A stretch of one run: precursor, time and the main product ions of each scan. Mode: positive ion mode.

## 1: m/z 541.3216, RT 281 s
(535.281, 13)
(476.261, 12)
(456.968, 13)
(439.262, 13)
(437.244, 13)
(384.714, 12)
(383.453, 14)
(315.144, 12)
(276.149, 18)
(275.953, 14)
(265.167, 19)
(260.068, 13)
(240.110, 13)
(221.157, 13)
(214.099, 12)
(187.072, 14)
(177.118, 28)
(175.097, 17)
(166.090, 19)
(146.098, 17)
(145.049, 19)
(138.031, 13)
(135.107, 14)
(133.084, 100)
(131.066, 18)
(124.084, 15)
(115.077, 15)
(102.066, 16)

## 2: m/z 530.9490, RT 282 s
(529.282, 14)
(515.786, 14)
(493.278, 18)
(463.242, 13)
(403.206, 17)
(297.030, 15)
(277.095, 21)
(251.067, 18)
(240.123, 17)
(232.127, 15)
(221.133, 29)
(219.126, 14)
(195.077, 15)
(193.033, 13)
(183.074, 19)
(177.108, 56)
(173.098, 19)
(168.106, 16)
(146.093, 35)
(144.071, 23)
(139.054, 13)
(133.084, 100)
(124.080, 30)
(117.089, 23)
(116.964, 13)
(115.075, 25)
(113.064, 19)
(102.066, 26)

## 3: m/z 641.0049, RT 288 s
(629.861, 13)
(604.024, 9)
(602.981, 7)
(602.025, 100)
(601.952, 13)
(562.009, 6)
(559.436, 12)
(555.952, 8)
(540.055, 7)
(534.908, 8)
(530.872, 7)
(519.687, 6)
(517.979, 7)
(515.054, 10)
(506.948, 8)
(482.276, 9)
(420.247, 9)
(375.137, 9)
(333.139, 13)
(333.002, 7)
(331.011, 11)
(319.988, 10)
(248.922, 10)
(204.068, 20)
(175.086, 11)
(167.986, 8)
(131.059, 11)
(124.082, 14)

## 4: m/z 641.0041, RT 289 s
(637.982, 10)
(631.013, 14)
(603.043, 23)
(602.022, 100)
(601.703, 16)
(562.080, 11)
(530.942, 14)
(519.938, 11)
(487.027, 14)
(479.408, 14)
(478.023, 17)
(469.939, 16)
(392.217, 10)
(387.014, 21)
(360.286, 15)
(352.032, 14)
(347.166, 12)
(330.834, 14)
(315.803, 16)
(310.766, 10)
(294.113, 11)
(250.945, 10)
(222.052, 13)
(194.136, 13)
(188.104, 22)
(177.113, 10)
(133.090, 34)
(111.079, 21)

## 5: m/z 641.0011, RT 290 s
(637.260, 10)
(620.890, 11)
(619.945, 17)
(603.060, 12)
(602.043, 100)
(601.931, 10)
(588.394, 10)
(582.018, 14)
(581.974, 10)
(580.163, 13)
(576.983, 10)
(569.334, 11)
(539.993, 12)
(539.146, 13)
(503.255, 15)
(492.995, 14)
(414.941, 11)
(411.103, 10)
(404.881, 19)
(375.008, 11)
(363.206, 15)
(300.816, 11)
(275.209, 12)
(188.908, 12)
(178.037, 12)
(177.114, 19)
(176.946, 12)
(115.953, 12)

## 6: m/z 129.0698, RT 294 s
(128.064, 100)
(128.043, 17)
(127.638, 9)

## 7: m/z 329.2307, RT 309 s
(329.228, 100)
(313.211, 12)
(167.042, 8)
(130.064, 12)

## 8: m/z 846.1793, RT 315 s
(827.522, 8)
(766.960, 10)
(761.714, 9)
(755.042, 8)
(743.224, 9)
(702.240, 10)
(646.022, 10)
(645.117, 9)
(645.023, 14)
(644.017, 100)
(622.251, 7)
(613.367, 11)
(582.934, 7)
(557.979, 8)
(526.632, 7)
(464.905, 8)
(453.117, 8)
(433.028, 9)
(428.016, 8)
(319.032, 7)
(317.165, 9)
(309.059, 8)
(227.156, 9)
(226.145, 8)
(206.084, 13)
(204.082, 9)
(203.075, 10)
(183.174, 11)

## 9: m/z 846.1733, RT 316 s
(722.967, 5)
(657.035, 6)
(645.058, 14)
(645.023, 13)
(644.927, 7)
(644.020, 100)
(643.948, 21)
(624.037, 7)
(622.040, 8)
(550.018, 7)
(539.219, 5)
(503.780, 6)
(409.033, 12)
(399.083, 7)
(372.126, 5)
(247.962, 7)
(244.976, 8)
(225.146, 22)
(225.111, 6)
(212.889, 7)
(211.025, 8)
(210.125, 6)
(208.118, 7)
(186.049, 9)
(175.087, 11)
(149.011, 7)
(148.998, 7)
(128.988, 8)

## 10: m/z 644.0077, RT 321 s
(627.356, 8)
(602.018, 17)
(383.264, 8)
(377.215, 8)
(376.224, 18)
(366.236, 9)
(366.197, 8)
(358.211, 8)
(355.193, 8)
(328.655, 8)
(327.132, 8)
(309.202, 9)
(308.195, 12)
(307.223, 14)
(307.192, 30)
(307.159, 7)
(256.128, 23)
(246.136, 8)
(239.181, 14)
(238.175, 100)
(231.176, 29)
(218.093, 8)
(212.096, 8)
(196.170, 9)
(162.985, 7)
(159.109, 25)
(155.148, 8)
(129.063, 8)

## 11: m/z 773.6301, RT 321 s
(739.387, 6)
(639.952, 5)
(622.073, 11)
(622.032, 16)
(575.488, 5)
(450.203, 5)
(444.091, 5)
(434.794, 5)
(431.282, 5)
(425.292, 11)
(425.109, 5)
(388.330, 29)
(387.326, 100)
(371.308, 8)
(370.311, 37)
(369.311, 60)
(352.395, 5)
(352.312, 22)
(351.300, 49)
(334.664, 5)
(333.292, 6)
(258.144, 5)
(237.168, 5)
(141.073, 5)
(133.097, 17)
(116.088, 5)
(115.085, 95)
(115.064, 6)

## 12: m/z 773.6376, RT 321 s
(713.323, 6)
(712.336, 6)
(623.047, 10)
(622.018, 10)
(621.971, 6)
(526.649, 7)
(443.097, 8)
(440.937, 7)
(429.085, 6)
(425.258, 12)
(425.102, 7)
(396.182, 7)
(389.334, 12)
(388.307, 22)
(387.315, 100)
(383.299, 6)
(370.337, 16)
(370.304, 19)
(369.307, 56)
(352.286, 7)
(351.294, 19)
(242.118, 7)
(239.227, 7)
(204.931, 9)
(157.104, 9)
(133.092, 9)
(116.066, 6)
(115.084, 51)

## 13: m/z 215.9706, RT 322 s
(181.985, 11)
(180.995, 21)
(179.986, 100)
(179.947, 7)
(169.084, 6)
(168.971, 12)
(167.994, 13)
(167.195, 4)
(166.986, 93)
(158.075, 11)
(155.990, 12)
(152.967, 9)
(137.993, 7)
(137.032, 18)
(136.019, 87)
(122.030, 9)
(116.052, 7)

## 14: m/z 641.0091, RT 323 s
(641.007, 47)
(631.498, 15)
(624.008, 13)
(622.035, 12)
(619.355, 10)
(603.043, 17)
(602.022, 100)
(601.974, 15)
(543.249, 14)
(538.971, 15)
(538.003, 11)
(520.157, 10)
(501.243, 17)
(491.313, 13)
(438.208, 11)
(437.242, 13)
(405.251, 10)
(394.233, 14)
(366.229, 12)
(339.154, 15)
(325.950, 13)
(311.063, 13)
(310.987, 10)
(251.104, 10)
(251.055, 11)
(247.157, 12)
(238.183, 18)
(229.001, 21)

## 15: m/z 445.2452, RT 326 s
(436.162, 10)
(423.179, 8)
(365.140, 9)
(361.182, 9)
(354.203, 7)
(345.142, 22)
(291.019, 7)
(273.175, 11)
(255.204, 7)
(255.151, 36)
(222.092, 7)
(221.080, 11)
(217.174, 12)
(217.106, 38)
(173.177, 7)
(173.094, 50)
(173.081, 61)
(167.996, 12)
(156.073, 10)
(155.109, 9)
(155.072, 100)
(142.094, 8)
(129.065, 7)
(127.114, 8)
(127.077, 26)
(113.040, 11)
(111.046, 30)
(110.082, 11)

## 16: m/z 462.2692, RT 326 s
(446.259, 24)
(445.257, 100)
(401.228, 12)
(401.198, 14)
(365.817, 12)
(299.980, 12)
(273.189, 18)
(255.156, 25)
(246.905, 11)
(218.111, 18)
(217.109, 42)
(211.118, 13)
(209.125, 21)
(199.103, 11)
(175.075, 26)
(174.092, 32)
(173.080, 76)
(156.075, 14)
(155.066, 62)
(151.080, 13)
(135.103, 15)
(135.083, 16)
(129.051, 22)
(119.082, 93)
(111.048, 28)
(111.027, 11)
(107.086, 17)
(99.076, 13)

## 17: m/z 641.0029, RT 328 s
(641.010, 22)
(633.494, 17)
(632.927, 16)
(618.962, 25)
(605.248, 29)
(602.023, 100)
(563.086, 22)
(559.101, 18)
(524.942, 20)
(521.015, 17)
(518.012, 19)
(479.140, 16)
(438.169, 17)
(437.224, 31)
(433.161, 16)
(432.996, 17)
(396.026, 25)
(376.215, 18)
(350.866, 17)
(316.937, 28)
(310.975, 26)
(310.901, 18)
(297.140, 15)
(256.135, 20)
(247.995, 18)
(236.023, 15)
(163.054, 37)
(139.088, 25)

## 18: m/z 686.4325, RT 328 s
(537.308, 19)
(438.244, 24)
(420.250, 45)
(410.245, 17)
(402.245, 53)
(392.257, 25)
(369.198, 19)
(359.213, 26)
(351.229, 38)
(333.213, 34)
(307.199, 25)
(283.209, 35)
(282.205, 100)
(282.169, 17)
(276.140, 18)
(274.130, 18)
(265.197, 25)
(256.127, 63)
(255.205, 31)
(254.209, 59)
(240.102, 18)
(231.166, 59)
(228.126, 22)
(210.125, 32)
(187.101, 22)
(175.066, 48)
(171.073, 29)
(153.071, 29)

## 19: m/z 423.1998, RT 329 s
(419.445, 40)
(399.137, 81)
(397.152, 52)
(389.315, 52)
(375.038, 87)
(368.278, 67)
(359.247, 42)
(347.131, 60)
(338.663, 67)
(338.214, 59)
(335.194, 100)
(324.205, 60)
(257.119, 47)
(256.856, 57)
(254.030, 86)
(217.060, 85)
(208.165, 68)
(190.815, 30)
(162.003, 53)

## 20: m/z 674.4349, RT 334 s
(497.358, 19)
(427.263, 16)
(426.255, 35)
(418.275, 15)
(409.254, 29)
(408.241, 51)
(405.241, 21)
(398.260, 14)
(390.241, 22)
(380.247, 22)
(341.236, 14)
(339.228, 36)
(321.212, 49)
(297.158, 20)
(275.068, 14)
(270.203, 100)
(256.134, 22)
(252.197, 18)
(243.219, 15)
(242.221, 22)
(241.185, 15)
(231.169, 18)
(210.124, 27)
(173.126, 23)
(159.109, 19)
(147.075, 55)
(114.088, 17)
(102.066, 17)

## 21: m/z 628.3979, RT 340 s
(529.292, 25)
(473.047, 18)
(466.304, 27)
(465.288, 27)
(412.249, 60)
(394.228, 79)
(394.194, 30)
(376.242, 26)
(376.201, 29)
(366.242, 21)
(325.200, 63)
(321.156, 27)
(307.203, 31)
(307.169, 20)
(297.221, 63)
(279.211, 19)
(257.135, 26)
(256.189, 58)
(256.127, 82)
(238.180, 94)
(229.128, 21)
(217.150, 43)
(212.082, 23)
(210.182, 36)
(194.089, 23)
(187.106, 43)
(159.111, 100)
(139.052, 23)

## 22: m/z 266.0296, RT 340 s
(226.024, 5)
(225.029, 10)
(224.085, 8)
(224.023, 100)
(205.984, 7)
(202.118, 6)
(184.009, 8)
(182.014, 13)
(181.002, 19)
(179.992, 5)
(169.991, 8)
(168.999, 8)
(168.862, 5)
(167.993, 33)
(166.988, 27)
(164.030, 5)
(162.038, 16)
(148.022, 16)
(121.103, 6)

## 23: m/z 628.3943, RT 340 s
(625.044, 21)
(511.324, 18)
(511.293, 18)
(493.314, 19)
(447.306, 18)
(412.252, 40)
(395.244, 35)
(394.257, 63)
(376.220, 40)
(376.136, 30)
(325.218, 47)
(307.198, 62)
(297.214, 49)
(286.191, 20)
(274.141, 22)
(256.191, 62)
(256.129, 95)
(239.189, 55)
(238.178, 100)
(228.195, 18)
(222.086, 18)
(217.152, 60)
(210.179, 60)
(187.102, 45)
(175.070, 26)
(157.066, 25)
(155.139, 21)
(153.069, 20)

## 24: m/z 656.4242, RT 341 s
(521.353, 9)
(422.277, 17)
(405.263, 8)
(404.258, 19)
(353.251, 13)
(335.240, 28)
(274.133, 6)
(267.223, 15)
(266.218, 100)
(256.135, 22)
(223.074, 5)
(217.156, 19)
(187.106, 11)
(160.115, 4)
(159.111, 20)
(157.064, 7)
(147.075, 4)

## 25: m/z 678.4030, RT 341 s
(678.408, 100)
(660.399, 15)
(580.338, 12)
(579.378, 17)
(579.328, 34)
(568.858, 7)
(561.347, 9)
(561.323, 8)
(533.368, 7)
(533.332, 8)
(501.005, 9)
(480.276, 15)
(434.992, 10)
(405.656, 7)
(385.669, 10)
(355.056, 8)
(349.769, 8)
(337.119, 7)
(285.151, 6)
(268.125, 10)
(267.052, 8)
(264.193, 8)
(262.184, 7)
(262.108, 7)
(256.140, 7)
(184.072, 10)
(182.988, 7)
(151.046, 8)

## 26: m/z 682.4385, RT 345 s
(533.341, 6)
(515.111, 6)
(421.274, 5)
(420.239, 8)
(403.232, 5)
(402.240, 13)
(384.241, 5)
(334.224, 5)
(333.260, 8)
(333.221, 35)
(332.224, 8)
(307.181, 10)
(270.141, 25)
(265.199, 17)
(264.196, 100)
(245.180, 28)
(238.104, 5)
(236.204, 7)
(222.093, 6)
(201.122, 27)
(194.088, 6)
(181.158, 7)
(175.071, 7)
(174.128, 6)
(173.128, 37)
(157.062, 8)
(153.069, 5)
(147.082, 13)

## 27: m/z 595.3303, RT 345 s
(592.796, 23)
(539.274, 13)
(539.146, 14)
(524.903, 6)
(514.066, 9)
(508.987, 10)
(475.131, 10)
(432.065, 14)
(393.111, 19)
(388.993, 14)
(381.005, 12)
(376.205, 12)
(372.226, 11)
(355.110, 10)
(353.166, 20)
(337.134, 10)
(336.156, 16)
(335.146, 40)
(323.179, 9)
(320.118, 16)
(317.148, 100)
(299.142, 13)
(293.996, 7)
(264.253, 14)
(193.083, 17)
(181.102, 22)
(135.120, 20)
(116.055, 15)

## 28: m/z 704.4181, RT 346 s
(687.425, 27)
(686.039, 25)
(646.415, 41)
(644.018, 37)
(602.065, 39)
(593.280, 32)
(592.292, 29)
(591.362, 100)
(591.295, 38)
(588.236, 30)
(586.222, 24)
(575.083, 25)
(573.155, 24)
(518.977, 27)
(469.184, 27)
(433.262, 27)
(427.199, 26)
(418.194, 25)
(354.230, 24)
(348.239, 25)
(288.169, 29)
(275.099, 26)
(266.184, 36)
(212.928, 24)
(210.125, 28)
(181.114, 30)
(163.122, 25)
(115.063, 36)

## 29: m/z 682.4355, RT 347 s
(566.044, 13)
(533.336, 24)
(515.353, 15)
(434.269, 14)
(420.248, 21)
(419.244, 18)
(404.241, 14)
(403.237, 17)
(402.245, 25)
(393.204, 16)
(349.253, 16)
(343.994, 13)
(333.218, 84)
(320.231, 13)
(309.191, 19)
(289.170, 17)
(278.218, 55)
(271.141, 19)
(265.196, 26)
(264.196, 100)
(252.123, 15)
(223.065, 18)
(201.127, 25)
(199.167, 13)
(173.130, 15)
(166.091, 21)
(153.061, 20)
(147.073, 16)

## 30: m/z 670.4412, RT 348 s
(624.056, 5)
(624.029, 5)
(623.025, 36)
(622.025, 100)
(540.910, 7)
(540.000, 7)
(539.920, 5)
(521.328, 6)
(422.271, 12)
(404.266, 13)
(394.273, 7)
(349.667, 9)
(344.833, 6)
(335.234, 17)
(331.952, 8)
(319.217, 9)
(307.238, 5)
(299.187, 7)
(275.061, 5)
(266.211, 37)
(257.233, 5)
(256.127, 15)
(231.170, 18)
(222.095, 5)
(188.114, 5)
(176.089, 5)
(159.099, 13)
(157.055, 5)

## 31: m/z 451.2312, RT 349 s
(451.236, 82)
(436.076, 7)
(435.297, 6)
(401.464, 7)
(354.274, 9)
(353.257, 100)
(341.255, 11)
(341.110, 7)
(325.212, 8)
(319.322, 7)
(298.191, 8)
(297.187, 16)
(279.089, 7)
(249.107, 7)
(242.162, 8)
(211.124, 8)
(203.165, 7)
(203.138, 15)
(200.084, 8)
(197.061, 9)
(191.152, 6)
(183.114, 9)
(181.081, 6)
(177.083, 7)
(161.061, 6)
(149.042, 6)
(106.064, 11)
(100.118, 14)

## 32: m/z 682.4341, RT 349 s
(434.286, 15)
(434.245, 16)
(416.269, 10)
(416.239, 16)
(405.230, 6)
(369.216, 7)
(348.245, 11)
(347.241, 33)
(339.189, 6)
(279.217, 18)
(278.215, 100)
(274.135, 6)
(264.189, 12)
(256.125, 20)
(250.228, 9)
(240.103, 8)
(231.178, 19)
(222.083, 5)
(187.120, 5)
(185.170, 6)
(177.168, 9)
(175.070, 9)
(159.116, 29)
(157.063, 12)
(153.061, 9)
(147.078, 11)
(139.057, 6)
(138.056, 8)

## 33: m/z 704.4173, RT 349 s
(704.411, 100)
(686.368, 5)
(622.030, 6)
(592.345, 22)
(591.321, 30)
(573.374, 6)
(561.328, 5)
(511.236, 4)
(493.288, 5)
(492.278, 7)
(455.849, 5)
(431.060, 5)
(407.124, 4)
(406.125, 5)
(371.133, 4)
(361.662, 4)
(352.662, 10)
(351.229, 5)
(351.164, 4)
(349.658, 7)
(317.023, 5)
(282.200, 9)
(256.136, 5)
(250.841, 6)
(158.083, 6)
(146.120, 5)
(119.979, 5)
(113.060, 4)

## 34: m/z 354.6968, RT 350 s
(339.186, 40)
(331.659, 33)
(322.172, 32)
(321.353, 32)
(321.186, 100)
(315.697, 34)
(310.682, 41)
(298.148, 51)
(292.688, 36)
(289.056, 34)
(278.176, 48)
(275.141, 37)
(266.204, 35)
(255.108, 33)
(245.124, 67)
(236.139, 37)
(236.114, 39)
(166.155, 34)

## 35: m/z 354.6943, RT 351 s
(354.690, 100)
(351.211, 16)
(346.173, 10)
(339.197, 20)
(332.216, 12)
(331.686, 27)
(321.180, 12)
(304.178, 10)
(298.148, 15)
(296.194, 11)
(284.165, 11)
(283.164, 18)
(279.242, 11)
(275.183, 9)
(265.225, 25)
(256.138, 15)
(252.060, 12)
(251.137, 14)
(245.136, 10)
(239.117, 13)
(214.090, 9)
(212.049, 10)

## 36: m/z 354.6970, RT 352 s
(354.702, 100)
(351.207, 14)
(339.185, 26)
(321.194, 13)
(308.988, 13)
(298.160, 14)
(295.099, 11)
(276.170, 14)
(275.157, 21)
(274.029, 14)
(269.156, 23)
(266.134, 12)
(265.228, 14)
(260.142, 19)
(250.063, 14)
(249.076, 12)
(248.136, 18)
(238.046, 13)
(233.054, 19)
(210.107, 19)
(149.132, 13)
(136.996, 12)
(101.035, 12)

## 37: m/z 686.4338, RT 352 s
(683.427, 29)
(555.350, 32)
(537.313, 36)
(438.246, 33)
(422.267, 35)
(420.241, 45)
(405.235, 50)
(404.263, 43)
(353.237, 47)
(351.215, 28)
(335.235, 37)
(300.213, 34)
(293.239, 28)
(292.227, 47)
(286.184, 45)
(282.205, 77)
(282.102, 34)
(266.213, 94)
(256.132, 100)
(231.183, 51)
(231.162, 45)
(222.102, 29)
(222.078, 28)
(214.084, 27)
(213.091, 29)
(187.105, 65)
(186.151, 30)
(159.113, 86)

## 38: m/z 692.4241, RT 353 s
(675.430, 15)
(580.319, 35)
(579.326, 100)
(579.249, 15)
(541.299, 16)
(534.344, 16)
(523.267, 15)
(504.537, 16)
(480.268, 34)
(460.239, 21)
(442.227, 46)
(434.248, 16)
(425.217, 15)
(424.207, 22)
(391.221, 21)
(373.216, 18)
(355.217, 23)
(355.190, 21)
(346.222, 18)
(304.184, 26)
(286.178, 45)
(286.154, 22)
(258.179, 19)
(257.132, 19)
(231.161, 24)
(227.098, 17)
(187.107, 21)
(171.072, 14)

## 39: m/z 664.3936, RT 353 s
(664.402, 100)
(662.394, 4)
(646.390, 3)
(623.038, 4)
(622.039, 34)
(621.947, 3)
(621.353, 3)
(620.344, 3)
(603.367, 2)
(602.346, 2)
(558.029, 2)
(553.333, 2)
(552.328, 8)
(551.318, 30)
(550.316, 2)
(540.016, 3)
(533.302, 4)
(506.312, 2)
(505.317, 4)
(491.281, 2)
(478.003, 2)
(453.247, 2)
(453.193, 2)
(452.247, 9)
(434.236, 2)
(427.218, 2)
(341.190, 2)
(340.193, 3)

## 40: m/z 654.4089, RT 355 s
(505.329, 15)
(495.316, 18)
(424.255, 16)
(406.240, 62)
(388.233, 23)
(379.244, 19)
(378.244, 16)
(346.693, 14)
(337.216, 36)
(320.203, 18)
(319.209, 41)
(309.221, 35)
(268.193, 58)
(256.132, 36)
(251.191, 20)
(250.186, 100)
(246.140, 14)
(240.099, 21)
(231.177, 39)
(222.192, 28)
(222.082, 14)
(187.118, 22)
(175.072, 15)
(169.099, 14)
(159.113, 53)
(140.151, 13)
(138.094, 19)
(125.077, 17)

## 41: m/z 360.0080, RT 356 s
(340.679, 100)
(332.145, 16)
(331.669, 16)
(325.674, 14)
(325.202, 12)
(323.172, 13)
(316.680, 26)
(314.077, 17)
(299.698, 21)
(295.208, 18)
(293.149, 18)
(287.133, 23)
(275.997, 12)
(275.112, 12)
(270.143, 12)
(261.076, 12)
(260.147, 14)
(255.135, 34)
(243.052, 18)
(223.112, 17)
(212.177, 16)
(212.148, 12)
(195.040, 15)
(182.095, 16)
(173.056, 14)
(163.074, 14)
(143.054, 19)
(119.036, 16)

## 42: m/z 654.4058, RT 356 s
(424.251, 53)
(420.260, 25)
(407.240, 21)
(406.240, 68)
(389.241, 13)
(388.232, 45)
(381.263, 13)
(378.225, 23)
(338.229, 15)
(337.207, 28)
(319.208, 40)
(309.223, 49)
(274.141, 23)
(269.194, 13)
(268.187, 40)
(264.196, 26)
(258.103, 17)
(256.132, 58)
(251.185, 14)
(250.185, 100)
(240.100, 24)
(231.175, 42)
(222.192, 41)
(187.116, 18)
(185.166, 15)
(170.130, 12)
(159.115, 21)
(138.096, 23)

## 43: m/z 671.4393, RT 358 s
(625.227, 16)
(623.010, 54)
(609.398, 16)
(537.312, 19)
(519.324, 18)
(509.354, 16)
(438.256, 29)
(421.251, 26)
(420.697, 16)
(420.249, 26)
(411.257, 18)
(391.207, 35)
(351.231, 35)
(346.681, 21)
(342.147, 19)
(335.241, 20)
(333.213, 32)
(323.235, 43)
(321.267, 17)
(282.212, 42)
(266.208, 19)
(265.195, 37)
(264.194, 100)
(256.130, 98)
(222.084, 22)
(217.158, 35)
(187.110, 34)
(163.147, 19)

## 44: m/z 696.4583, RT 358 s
(508.605, 12)
(501.351, 11)
(428.250, 11)
(417.254, 11)
(416.249, 24)
(367.719, 12)
(359.231, 26)
(348.695, 11)
(347.233, 23)
(323.225, 12)
(305.226, 12)
(291.214, 16)
(290.211, 21)
(279.210, 19)
(278.211, 100)
(278.157, 11)
(270.145, 28)
(256.126, 11)
(254.218, 11)
(250.219, 16)
(245.190, 21)
(240.096, 22)
(217.152, 16)
(201.125, 30)
(189.078, 10)
(178.166, 23)
(173.123, 15)
(153.065, 14)

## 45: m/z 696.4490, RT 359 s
(653.044, 16)
(547.331, 13)
(467.112, 12)
(452.277, 15)
(428.256, 16)
(419.244, 17)
(416.254, 25)
(383.006, 12)
(371.187, 14)
(365.243, 35)
(360.165, 17)
(359.229, 27)
(347.234, 35)
(346.676, 11)
(309.184, 11)
(290.210, 22)
(278.206, 100)
(270.143, 38)
(250.218, 18)
(245.183, 12)
(231.172, 11)
(226.054, 12)
(212.097, 13)
(203.133, 13)
(201.126, 37)
(194.094, 25)
(175.070, 14)
(146.087, 18)

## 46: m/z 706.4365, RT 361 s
(706.445, 100)
(662.368, 4)
(644.033, 5)
(605.374, 4)
(603.009, 5)
(602.032, 5)
(594.392, 8)
(593.421, 4)
(593.348, 21)
(592.353, 5)
(563.358, 5)
(562.509, 8)
(511.330, 5)
(480.257, 5)
(464.895, 5)
(462.264, 5)
(435.246, 4)
(415.959, 5)
(408.112, 4)
(398.200, 4)
(379.695, 4)
(351.668, 6)
(350.664, 9)
(285.109, 6)
(266.201, 5)
(184.074, 6)
(173.132, 4)
(152.022, 5)

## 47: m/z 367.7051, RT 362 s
(358.714, 31)
(358.689, 38)
(348.191, 36)
(347.224, 89)
(347.198, 52)
(344.192, 40)
(336.189, 38)
(335.682, 35)
(328.684, 42)
(319.155, 29)
(313.194, 31)
(312.676, 38)
(311.161, 100)
(310.668, 39)
(309.197, 28)
(304.199, 36)
(301.676, 55)
(291.229, 34)
(282.155, 31)
(274.887, 37)
(241.119, 31)
(231.074, 36)
(224.105, 33)
(222.096, 36)
(123.116, 35)

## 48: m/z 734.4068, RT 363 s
(734.401, 100)
(716.404, 30)
(706.011, 22)
(705.436, 23)
(704.428, 37)
(704.342, 33)
(688.343, 19)
(686.376, 20)
(675.451, 21)
(675.361, 19)
(674.693, 19)
(674.416, 27)
(674.356, 25)
(674.301, 18)
(631.372, 18)
(631.293, 19)
(630.419, 19)
(578.389, 19)
(527.342, 23)
(516.310, 19)
(515.275, 47)
(466.225, 17)
(446.220, 25)
(444.236, 20)
(422.287, 17)
(410.924, 21)
(393.164, 23)
(295.138, 21)

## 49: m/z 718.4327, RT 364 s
(718.443, 100)
(715.411, 3)
(701.423, 2)
(700.413, 6)
(607.359, 4)
(606.362, 22)
(605.354, 40)
(604.377, 3)
(587.347, 3)
(575.374, 3)
(559.344, 4)
(507.310, 4)
(506.282, 12)
(499.326, 2)
(489.276, 2)
(488.257, 4)
(461.290, 3)
(430.262, 3)
(427.228, 2)
(367.679, 2)
(365.677, 7)
(361.257, 3)
(357.176, 3)
(356.667, 4)
(349.703, 3)
(340.196, 3)
(292.232, 3)
(109.102, 3)

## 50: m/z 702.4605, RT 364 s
(562.482, 22)
(561.493, 19)
(444.224, 23)
(440.268, 62)
(430.300, 20)
(424.234, 21)
(422.264, 27)
(411.244, 21)
(391.238, 21)
(367.696, 23)
(353.248, 37)
(345.212, 21)
(335.232, 38)
(318.199, 29)
(304.185, 24)
(284.219, 100)
(282.203, 27)
(267.150, 22)
(266.212, 27)
(256.212, 26)
(256.129, 27)
(245.193, 21)
(238.108, 22)
(211.113, 26)
(210.105, 20)
(173.122, 27)
(157.068, 21)
(146.119, 29)

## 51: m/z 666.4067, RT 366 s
(624.017, 5)
(623.036, 12)
(622.034, 100)
(558.014, 6)
(539.991, 4)
(420.239, 11)
(418.224, 6)
(321.209, 5)
(264.188, 8)
(236.192, 4)

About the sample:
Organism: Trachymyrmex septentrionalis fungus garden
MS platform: maXis
Latitude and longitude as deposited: 33.08 N, 81.77 W
Extract: dichloromethane-methanol 2:1
Material: fungus garden
Method: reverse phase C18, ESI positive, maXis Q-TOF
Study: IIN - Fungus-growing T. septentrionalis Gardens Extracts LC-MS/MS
